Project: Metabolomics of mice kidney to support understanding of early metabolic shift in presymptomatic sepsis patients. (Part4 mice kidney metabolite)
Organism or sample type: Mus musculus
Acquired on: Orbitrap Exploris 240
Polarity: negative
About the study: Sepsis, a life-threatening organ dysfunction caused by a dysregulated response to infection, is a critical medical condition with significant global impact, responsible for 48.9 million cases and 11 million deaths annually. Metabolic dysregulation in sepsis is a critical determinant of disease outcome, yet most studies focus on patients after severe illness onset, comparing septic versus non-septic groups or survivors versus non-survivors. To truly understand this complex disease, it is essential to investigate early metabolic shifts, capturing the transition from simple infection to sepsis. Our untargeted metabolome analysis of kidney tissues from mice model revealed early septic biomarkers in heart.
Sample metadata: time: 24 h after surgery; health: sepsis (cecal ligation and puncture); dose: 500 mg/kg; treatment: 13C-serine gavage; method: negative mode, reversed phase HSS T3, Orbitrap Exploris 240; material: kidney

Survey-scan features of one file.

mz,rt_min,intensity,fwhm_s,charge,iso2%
765.932,6.46,1.6e6,3,2,-
346.198,6.46,9.2e5,3,1,-
68.996,6.47,1.7e6,51,-,-
246.992,6.47,1.7e6,3,1,-
243.171,6.49,1.1e7,3,1,1
487.351,6.49,1.6e6,3,-,-
566.320,6.49,1.2e6,3,1,-
322.141,6.49,1.0e6,3,1,-
332.165,6.50,2.9e6,3,1,4
505.307,6.50,1.1e6,3,-,-
261.128,6.51,6.2e6,3,1,4
456.294,6.51,1.8e6,3,1,-
614.316,6.52,8.1e6,3,1,6
230.997,6.52,1.9e6,3,1,-
525.276,6.52,1.9e6,3,-,-
263.140,6.53,1.9e7,3,1,1
527.288,6.53,4.2e6,3,1,7
816.426,6.53,1.3e6,3,1,-
408.063,6.53,1.0e6,3,1,-
649.393,6.53,8.3e5,3,1,-
295.112,6.54,1.3e6,3,1,-
785.898,6.54,1.2e6,3,2,-
188.093,6.54,1.0e6,3,-,-
655.416,6.54,7.3e5,3,1,-
385.246,6.56,9.1e5,5,1,-
343.198,6.57,1.1e6,3,1,-
330.204,6.58,5.5e6,3,1,-
302.151,6.58,1.7e6,3,1,-
444.197,6.58,1.7e6,3,1,3
327.135,6.59,2.0e6,3,1,-
574.383,6.59,1.7e6,3,1,-
316.188,6.59,1.3e6,3,1,-
187.007,6.59,9.7e5,3,-,-
243.171,6.60,4.1e7,3,1,1
487.350,6.60,1.3e7,3,1,4
388.094,6.60,1.5e6,3,1,-
601.393,6.60,1.3e6,3,1,-
375.171,6.60,1.2e6,3,1,-
586.268,6.60,8.5e5,3,1,7
588.398,6.61,6.2e6,3,1,7
660.373,6.61,4.5e6,3,1,-
300.193,6.61,2.4e6,3,1,-
458.212,6.61,1.6e6,3,1,5
380.196,6.61,1.5e6,3,1,32
390.225,6.61,1.3e6,3,1,-
544.372,6.61,1.1e6,3,1,-
202.079,6.61,8.7e5,4,1,-
286.177,6.61,8.1e5,3,1,-
344.219,6.61,7.4e5,3,1,-
530.187,6.62,5.7e6,3,1,5
462.200,6.62,3.6e6,3,1,4
479.190,6.62,3.5e6,3,1,4
452.171,6.62,2.7e6,3,1,29
416.194,6.62,2.6e6,3,1,3
475.177,6.62,1.8e6,3,1,-
371.266,6.62,1.5e6,3,1,-
399.273,6.63,2.0e6,3,1,-
333.113,6.63,8.3e5,3,-,-
792.906,6.63,7.9e5,3,2,-
192.067,6.64,2.1e6,3,1,7
259.130,6.64,1.6e6,3,1,-
705.408,6.64,1.1e6,3,1,35
316.188,6.67,1.0e6,3,1,-
373.188,6.68,3.0e6,3,1,-
328.224,6.68,1.9e6,3,1,-
572.403,6.68,1.2e6,3,-,-
112.986,6.69,6.2e6,65,-,-
588.398,6.69,1.1e6,3,1,-
558.388,6.69,9.1e5,4,1,-
357.164,6.69,8.4e5,3,1,-
576.239,6.69,8.1e5,3,1,-
243.171,6.70,5.6e7,3,1,1
487.350,6.70,2.0e7,3,1,4
388.094,6.70,2.3e6,3,1,3
586.268,6.70,1.4e6,3,1,-
784.441,6.70,9.3e5,2,-,-
343.096,6.70,7.3e5,3,1,18
295.112,6.71,4.0e6,3,1,4
330.204,6.71,3.1e6,3,1,-
574.382,6.71,1.6e6,3,1,-
689.446,6.71,1.4e6,3,1,-
539.291,6.71,1.3e6,3,1,-
364.188,6.71,9.1e5,3,1,20
481.244,6.71,8.0e5,3,1,27
559.260,6.71,7.5e5,3,1,6
273.146,6.73,1.5e6,3,1,-
316.167,6.74,1.3e6,3,-,-
259.130,6.75,9.0e5,3,-,-
243.135,6.76,1.3e6,3,1,-
277.156,6.78,1.3e7,3,1,1
555.319,6.78,2.5e6,3,1,7
422.078,6.78,1.0e6,3,-,-
677.425,6.79,9.4e5,3,1,10
513.254,6.81,3.8e6,3,1,6
435.238,6.81,2.4e6,3,1,31
445.267,6.81,2.0e6,3,1,-
399.261,6.81,1.7e6,3,1,-
728.493,6.81,1.6e6,2,-,-
462.257,6.81,1.4e6,3,1,-
328.224,6.82,8.4e6,3,1,2
316.167,6.82,4.5e6,3,1,-
657.456,6.82,2.8e6,3,1,-
442.217,6.82,2.7e6,3,1,4
645.398,6.82,1.3e6,3,-,-
364.201,6.82,9.5e5,3,-,-
606.388,6.83,1.2e6,3,1,-
314.209,6.84,1.3e6,3,1,-
186.114,6.84,7.8e5,3,1,-
277.156,6.85,1.5e7,5,1,1
555.319,6.85,3.7e6,3,1,6
663.409,6.85,1.4e6,3,1,-
499.239,6.85,1.0e6,3,1,7
422.078,6.85,1.0e6,5,1,4
570.326,6.85,8.9e5,3,-,-
300.193,6.86,8.1e5,3,1,-
584.292,6.88,1.4e6,3,1,-
506.276,6.88,1.1e6,3,1,27
748.462,6.88,1.1e6,3,1,-
516.304,6.88,8.1e5,3,-,-
470.299,6.88,7.8e5,3,-,-
584.237,6.89,1.1e6,3,1,7
443.251,6.89,1.0e6,3,1,-
401.241,6.91,8.0e5,4,1,-
314.209,6.91,7.5e5,3,-,-
311.140,6.93,2.1e6,3,1,-
316.167,6.94,2.8e6,3,1,-
433.246,6.95,7.3e5,3,1,-
202.108,6.96,2.4e6,3,-,-
827.882,6.96,9.3e5,3,2,-
792.363,6.97,2.3e6,3,2,-
616.393,6.97,2.1e6,3,-,-
527.270,6.99,1.0e7,3,1,4
459.283,6.99,8.4e6,3,1,4
449.254,6.99,6.8e6,3,1,32
413.277,6.99,6.1e6,3,1,3
476.273,6.99,4.4e6,3,1,4
472.260,6.99,1.5e6,3,1,-
758.384,6.99,9.7e5,3,1,13
756.524,7.00,1.8e6,3,1,-
342.240,7.01,7.1e6,3,1,2
456.233,7.01,1.7e6,3,1,3
685.487,7.01,1.4e6,3,1,-
171.066,7.01,7.4e5,3,1,-
173.082,7.02,7.5e5,3,-,-
503.180,7.03,1.1e6,3,1,-
425.163,7.03,9.6e5,3,1,35
644.345,7.03,9.3e5,3,1,10
389.186,7.03,8.9e5,3,1,-
557.331,7.06,1.1e6,3,1,6
100.934,7.07,4.1e6,3,-,-
144.923,7.07,7.8e5,3,-,-
145.931,7.15,2.2e6,3,-,-
372.214,7.16,2.5e6,3,1,-
486.207,7.16,7.3e5,3,1,-
626.338,7.17,8.9e6,3,1,5
558.351,7.17,7.6e6,3,1,7
548.322,7.17,7.4e6,3,1,32
512.345,7.17,7.0e6,3,1,5
575.341,7.17,5.0e6,3,1,6
571.329,7.17,3.1e6,3,1,6
202.079,7.17,7.8e5,4,-,-
145.931,7.21,1.6e6,6,-,-
298.943,7.24,4.4e6,3,1,5
138.020,7.24,1.2e6,3,1,-
611.414,7.27,1.4e6,3,1,6
187.098,7.28,4.5e6,3,1,-
223.028,7.29,1.0e6,3,-,-
171.103,7.33,9.0e5,3,1,-
402.261,7.34,8.8e5,3,1,-
356.255,7.34,8.0e5,3,1,-
100.934,7.36,1.5e6,4,-,-
344.219,7.38,9.7e5,3,1,-
412.207,7.38,9.3e5,3,1,-
100.934,7.39,1.5e6,3,-,-
625.429,7.40,1.4e7,3,1,7
671.435,7.40,9.5e6,3,1,9
739.422,7.40,6.3e6,3,1,9
661.406,7.40,6.1e6,3,1,34
223.028,7.40,9.4e5,3,-,-
202.079,7.40,7.5e5,3,1,-
688.425,7.42,4.9e6,3,1,9
684.413,7.42,2.8e6,3,1,11
145.931,7.45,1.9e6,9,-,-
299.026,7.46,2.1e6,3,-,-
501.330,7.48,1.6e6,3,1,6
569.317,7.48,1.1e6,3,1,6
455.324,7.48,8.6e5,3,1,-
491.301,7.48,8.3e5,3,1,27
601.339,7.50,7.4e5,3,1,-
145.931,7.57,1.0e6,8,-,-
614.414,7.66,1.4e6,3,1,7
568.408,7.66,1.3e6,3,1,6
682.401,7.66,1.2e6,3,1,8
604.385,7.66,8.5e5,3,1,34
631.404,7.66,7.7e5,3,1,7
100.934,7.69,2.7e6,18,-,-
242.176,7.72,3.2e6,3,1,-
145.931,7.72,1.6e6,13,-,-
297.047,7.74,1.4e6,3,-,-
413.975,7.74,8.8e5,3,1,16
